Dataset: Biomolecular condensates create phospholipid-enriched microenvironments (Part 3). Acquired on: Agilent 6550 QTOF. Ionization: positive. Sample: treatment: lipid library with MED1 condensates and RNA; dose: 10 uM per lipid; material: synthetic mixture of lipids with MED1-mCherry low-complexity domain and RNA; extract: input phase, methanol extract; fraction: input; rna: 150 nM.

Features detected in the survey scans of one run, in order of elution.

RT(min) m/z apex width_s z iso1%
8.86 233.190 6.0e3 34 - -
8.86 308.279 5.3e3 24 - -
8.86 373.308 5.2e3 7 - -
8.86 970.454 5.2e3 4 - -
8.88 379.251 1.3e4 18 - -
8.88 301.239 1.1e4 43 - -
8.88 410.219 9.7e3 15 - -
8.88 243.195 9.4e3 38 - -
8.88 184.047 7.2e3 34 - -
8.88 253.180 6.1e3 34 - -
8.88 266.139 5.3e3 8 - -
8.88 457.363 5.1e3 6 - -
8.88 226.183 5.1e3 17 - -
8.88 199.098 5.0e3 14 - -
8.89 391.285 1.6e4 70 - -
8.89 287.230 1.3e4 8 - -
8.89 426.213 1.2e4 14 - -
8.89 185.123 8.1e3 33 - -
8.89 234.149 7.7e3 36 - -
8.89 414.284 7.6e3 7 - -
8.89 252.125 7.0e3 32 - -
8.89 255.157 6.8e3 6 - -
8.89 468.967 6.5e3 6 - -
8.89 475.411 6.3e3 7 - -
8.89 125.071 6.0e3 29 - -
8.89 242.218 5.8e3 4 - -
8.89 370.305 5.3e3 7 - -
8.89 432.241 4.9e3 9 - -
8.89 298.278 4.7e3 11 - -
8.91 215.068 1.7e4 11 - -
8.91 307.202 1.3e4 68 - -
8.91 376.211 1.3e4 25 - -
8.91 214.184 6.9e3 31 - -
8.91 313.145 6.7e3 18 - -
8.91 339.290 6.1e3 35 - -
8.91 235.132 6.1e3 16 - -
8.91 228.202 5.9e3 29 - -
8.91 275.164 5.4e3 22 - -
8.91 399.284 5.3e3 9 - -
8.93 209.188 1.3e4 62 - -
8.93 206.083 1.0e4 23 - -
8.93 267.159 8.7e3 36 - -
8.93 399.250 8.3e3 32 - -
8.93 196.051 6.4e3 11 - -
8.93 305.271 6.0e3 24 - -
8.93 210.156 6.0e3 18 - -
8.93 745.419 5.9e3 11 - -
8.93 227.065 5.6e3 5 - -
8.93 363.254 5.4e3 23 - -
8.93 302.229 5.2e3 16 - -
8.94 238.178 7.9e3 8 - -
8.94 425.372 7.6e3 12 - -
8.94 291.012 7.5e3 11 - -
8.94 254.144 6.3e3 17 - -
8.94 183.103 5.9e3 26 - -
8.94 228.161 5.8e3 29 - -
8.94 272.225 5.7e3 13 - -
8.94 182.081 5.4e3 10 - -
8.94 275.257 5.3e3 7 - -
8.94 771.570 4.7e3 8 - -
8.96 224.209 7.4e3 35 - -
8.96 330.258 6.9e3 24 - -
8.96 251.199 6.7e3 11 - -
8.96 359.184 6.1e3 14 - -
8.96 256.193 5.4e3 17 - -
8.96 42.033 5.4e3 13 - -
8.96 453.402 5.1e3 7 - -
8.98 114.066 2.9e4 11 - -
8.98 341.278 2.1e4 53 - -
8.98 285.242 1.5e4 49 - -
8.98 313.274 1.5e4 66 - -
8.98 213.151 1.2e4 63 - -
8.98 259.195 9.7e3 30 - -
8.98 86.060 9.1e3 35 - -
8.98 197.154 8.8e3 37 - -
8.98 314.263 8.4e3 21 - -
8.98 474.961 7.4e3 7 - -
8.98 338.236 6.4e3 34 - -
8.98 799.559 6.3e3 10 2 92
8.98 299.162 5.9e3 33 - -
8.98 270.249 5.6e3 27 - -
8.98 179.110 4.9e3 16 - -
8.99 402.235 2.4e4 11 1 25
8.99 329.248 1.8e4 6 - -
8.99 154.086 1.6e4 65 - -
8.99 299.258 1.4e4 64 - -
8.99 709.017 1.2e4 15 - -
8.99 120.066 1.2e4 11 - -
8.99 647.103 9.4e3 8 - -
8.99 335.146 8.1e3 9 - -
8.99 276.160 7.2e3 22 - -
8.99 153.093 6.2e3 25 - -
8.99 715.011 6.0e3 5 - -
8.99 649.100 6.0e3 5 - -
8.99 281.210 5.3e3 20 - -
8.99 240.162 5.3e3 26 - -
8.99 286.273 5.2e3 7 - -
8.99 358.221 4.7e3 5 - -
9.01 364.099 2.1e4 8 - -
9.01 711.013 1.2e4 7 1 45
